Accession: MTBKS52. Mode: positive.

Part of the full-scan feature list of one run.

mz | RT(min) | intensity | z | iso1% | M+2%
154.963 | 11.35 | 8.1e0 | - | - | -
169.981 | 11.37 | 7.1e0 | - | - | -
633.206 | 11.38 | 1.9e1 | - | - | -
635.208 | 11.38 | 1.5e1 | - | - | -
619.271 | 11.38 | 8.3e0 | - | - | -
141.001 | 11.39 | 1.4e1 | - | - | -
145.960 | 11.40 | 1.1e1 | - | - | -
155.997 | 11.40 | 5.5e0 | - | - | -
506.282 | 11.41 | 6.1e0 | - | - | -
581.299 | 11.41 | 6.1e0 | - | - | -
143.966 | 11.42 | 2.5e1 | - | - | -
165.992 | 11.42 | 1.3e1 | - | - | -
336.266 | 11.42 | 1.4e1 | - | - | -
140.964 | 11.42 | 8.6e0 | - | - | -
580.288 | 11.44 | 1.4e1 | - | - | -
156.997 | 11.44 | 1.1e1 | - | - | -
107.066 | 11.44 | 5.0e0 | - | - | -
138.984 | 11.45 | 6.1e0 | - | - | -
112.327 | 11.45 | 5.1e0 | - | - | -
117.963 | 11.46 | 1.0e1 | - | - | -
158.003 | 11.46 | 1.0e1 | - | - | -
489.251 | 11.46 | 7.1e0 | - | - | -
507.272 | 11.47 | 1.0e1 | - | - | -
101.073 | 11.47 | 9.1e0 | - | - | -
101.507 | 11.47 | 6.2e0 | - | - | -
487.253 | 11.48 | 3.2e1 | - | - | -
497.322 | 11.48 | 1.5e1 | - | - | -
101.010 | 11.48 | 7.0e0 | - | - | -
184.994 | 11.48 | 3.0e1 | - | - | -
154.995 | 11.48 | 2.4e1 | - | - | -
337.279 | 11.49 | 2.6e1 | - | - | -
142.964 | 11.50 | 7.6e0 | - | - | -
259.201 | 11.50 | 5.1e0 | - | - | -
537.302 | 11.51 | 2.6e1 | - | - | -
155.000 | 11.51 | 2.6e1 | - | - | -
102.128 | 11.51 | 7.1e0 | - | - | -
112.520 | 11.52 | 1.9e1 | - | - | -
145.960 | 11.52 | 1.1e1 | - | - | -
288.621 | 11.52 | 5.1e0 | - | - | -
146.999 | 11.52 | 4.1e0 | - | - | -
107.081 | 11.53 | 5.1e0 | - | - | -
184.989 | 11.53 | 3.5e1 | - | - | -
201.006 | 11.55 | 1.8e1 | - | - | -
469.244 | 11.55 | 1.8e1 | - | - | -
153.989 | 11.55 | 6.1e0 | - | - | -
141.003 | 11.56 | 1.6e1 | - | - | -
130.969 | 11.56 | 1.5e1 | - | - | -
101.012 | 11.56 | 5.1e0 | - | - | -
158.963 | 11.57 | 4.1e1 | - | - | -
241.892 | 11.58 | 1.4e1 | - | - | -
102.091 | 11.58 | 1.3e1 | - | - | -
159.967 | 11.58 | 9.1e0 | - | - | -
139.992 | 11.59 | 4.3e1 | - | - | -
479.302 | 11.59 | 4.2e1 | - | - | -
115.968 | 11.59 | 2.7e1 | - | - | -
558.169 | 11.59 | 8.1e0 | - | - | -
114.015 | 11.59 | 7.1e0 | - | - | -
124.967 | 11.59 | 6.1e0 | - | - | -
487.246 | 11.60 | 3.5e1 | - | - | -
124.960 | 11.61 | 6.1e0 | - | - | -
158.966 | 11.62 | 3.9e1 | - | - | -
143.968 | 11.62 | 2.7e1 | - | - | -
469.247 | 11.62 | 1.2e1 | - | - | -
185.984 | 11.63 | 1.1e1 | - | - | -
229.153 | 11.64 | 6.1e0 | - | - | -
309.214 | 11.64 | 4.1e0 | - | - | -
115.973 | 11.64 | 2.2e1 | - | - | -
112.523 | 11.64 | 1.4e1 | - | - | -
156.990 | 11.64 | 9.1e0 | - | - | -
102.096 | 11.65 | 1.7e1 | - | - | -
101.071 | 11.65 | 1.3e1 | - | - | -
112.964 | 11.65 | 8.7e0 | - | - | -
108.023 | 11.65 | 4.1e0 | - | - | -
182.979 | 11.66 | 3.9e1 | - | - | -
128.956 | 11.69 | 2.0e1 | - | - | -
185.984 | 11.69 | 1.1e1 | - | - | -
111.983 | 11.70 | 1.0e1 | - | - | -
114.019 | 11.70 | 8.1e0 | - | - | -
158.965 | 11.71 | 4.1e1 | - | - | -
579.280 | 11.71 | 1.8e1 | - | - | -
489.262 | 11.71 | 1.7e1 | - | - | -
113.018 | 11.71 | 1.6e1 | - | - | -
130.008 | 11.71 | 6.1e0 | - | - | -
143.962 | 11.72 | 3.2e1 | - | - | -
138.977 | 11.72 | 1.3e1 | - | - | -
507.274 | 11.72 | 1.2e1 | - | - | -
532.348 | 11.72 | 1.0e1 | - | - | -
126.961 | 11.72 | 6.2e0 | - | - | -
111.523 | 11.73 | 3.1e1 | - | - | -
109.023 | 11.74 | 4.1e0 | - | - | -
145.961 | 11.75 | 1.8e1 | - | - | -
243.894 | 11.75 | 1.4e1 | - | - | -
142.960 | 11.75 | 7.2e0 | - | - | -
159.970 | 11.76 | 1.0e1 | - | - | -
337.281 | 11.78 | 1.5e1 | - | - | -
241.892 | 11.79 | 1.8e1 | - | - | -
144.987 | 11.79 | 1.2e1 | - | - | -
245.885 | 11.80 | 7.4e0 | - | - | -
110.529 | 11.80 | 1.1e1 | - | - | -
182.193 | 11.80 | 6.0e0 | - | - | -
